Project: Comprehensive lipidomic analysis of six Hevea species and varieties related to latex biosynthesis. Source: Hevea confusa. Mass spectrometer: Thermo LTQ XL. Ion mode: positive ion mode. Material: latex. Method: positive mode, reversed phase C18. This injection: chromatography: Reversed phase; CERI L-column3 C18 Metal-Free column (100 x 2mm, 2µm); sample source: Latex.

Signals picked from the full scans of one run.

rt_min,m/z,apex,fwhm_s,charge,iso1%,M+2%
32.69,468.8,5.4e3,8,-,-,-
32.72,404.8,2.3e3,4,-,-,-
32.75,401.1,2.4e3,11,-,-,-
32.76,209.1,2.4e3,9,-,-,-
32.79,223.1,2.6e3,7,-,-,-
32.81,341.1,4.3e3,11,-,-,-
32.81,219.2,2.1e3,4,-,-,-
32.83,221.1,4.1e3,18,-,-,-
32.86,282.9,3.0e3,8,-,-,-
32.93,415.0,6.6e3,57,1,30,-
32.97,1106.7,3.6e3,66,-,-,-
32.99,219.2,3.1e3,18,-,-,-
32.99,1146.6,2.3e3,6,-,-,-
33.00,341.1,5.0e3,7,-,-,-
33.07,282.9,2.6e3,8,-,-,-
33.08,341.1,4.8e3,9,-,-,-
33.10,1146.6,2.2e3,6,-,-,-
33.15,221.1,4.1e3,13,-,-,-
33.16,359.0,4.6e3,60,-,-,-
33.23,341.1,4.8e3,10,-,-,-
33.24,429.1,4.7e3,21,-,-,-
33.24,221.1,2.9e3,8,-,-,-
33.26,503.1,3.8e3,20,-,-,-
33.26,255.9,3.5e3,30,-,-,-
33.28,1106.7,3.2e3,13,-,-,-
33.29,350.9,1.8e3,8,-,-,-
33.29,225.0,1.8e3,8,-,-,-
33.35,282.9,3.0e3,17,-,-,-
33.35,401.1,2.5e3,10,-,-,-
33.38,221.1,3.4e3,6,-,-,-
33.39,341.1,5.5e3,4,-,-,-
33.43,341.1,4.6e3,3,-,-,-
33.44,255.9,3.2e3,10,-,-,-
33.46,209.1,2.0e3,7,-,-,-
33.47,221.1,3.5e3,10,-,-,-
33.49,341.1,4.5e3,6,-,-,-
33.50,356.1,2.0e3,6,-,-,-
33.51,299.1,6.0e3,68,-,-,-
33.57,221.1,4.2e3,9,-,-,-
33.59,341.1,5.7e3,6,-,-,-
33.59,223.1,2.7e3,9,-,-,-
33.59,282.9,2.6e3,10,-,-,-
33.65,299.1,4.0e3,4,-,-,-
33.66,281.1,3.2e3,10,-,-,-
33.71,359.0,3.7e3,6,-,-,-
33.72,221.1,4.0e3,6,-,-,-
33.74,341.1,4.4e3,6,-,-,-
33.75,299.1,4.7e3,6,-,-,-
33.80,1146.6,3.1e3,40,-,-,-
33.84,341.1,4.6e3,6,-,-,-
33.88,281.1,3.4e3,11,-,-,-
33.92,221.1,4.2e3,11,-,-,-
33.93,341.1,4.8e3,5,-,-,-
33.93,209.1,2.1e3,7,-,-,-
33.94,299.1,5.0e3,15,-,-,-
33.99,1303.2,1.8e3,5,-,-,-
34.07,503.1,3.4e3,53,-,-,-
34.09,299.1,5.1e3,28,-,-,-
34.09,281.1,2.4e3,4,-,-,-
34.09,415.1,1.9e3,6,-,-,-
34.11,341.1,3.3e3,9,-,-,-
34.13,1129.9,5.6e3,36,-,-,-
34.16,221.1,3.6e3,4,-,-,-
34.16,1314.6,2.2e3,5,-,-,-
34.18,281.0,4.3e3,15,-,-,-
34.23,341.1,3.4e3,6,-,-,-
34.31,341.1,3.9e3,4,-,-,-
34.37,225.0,2.4e3,6,-,-,-
34.38,341.1,3.4e3,10,-,-,-
34.38,219.2,2.1e3,6,-,-,-
34.41,221.1,4.5e3,26,-,-,-
34.43,1146.6,2.5e3,17,-,-,-
34.46,341.1,4.4e3,8,-,-,-
34.51,1181.1,2.4e3,8,-,-,-
34.56,223.1,2.8e3,6,-,-,-
34.59,341.1,3.6e3,7,-,-,-
34.64,221.1,3.4e3,3,-,-,-
34.68,355.1,9.5e3,113,-,-,-
34.71,341.1,2.8e3,3,-,-,-
34.73,221.1,3.9e3,18,-,-,-
34.73,503.1,3.3e3,17,-,-,-
34.73,223.1,2.6e3,8,-,-,-
34.78,341.1,3.7e3,4,-,-,-
34.80,218.5,1.4e3,5,-,-,-
34.82,341.1,3.8e3,8,-,-,-
34.89,355.1,7.0e3,15,-,-,-
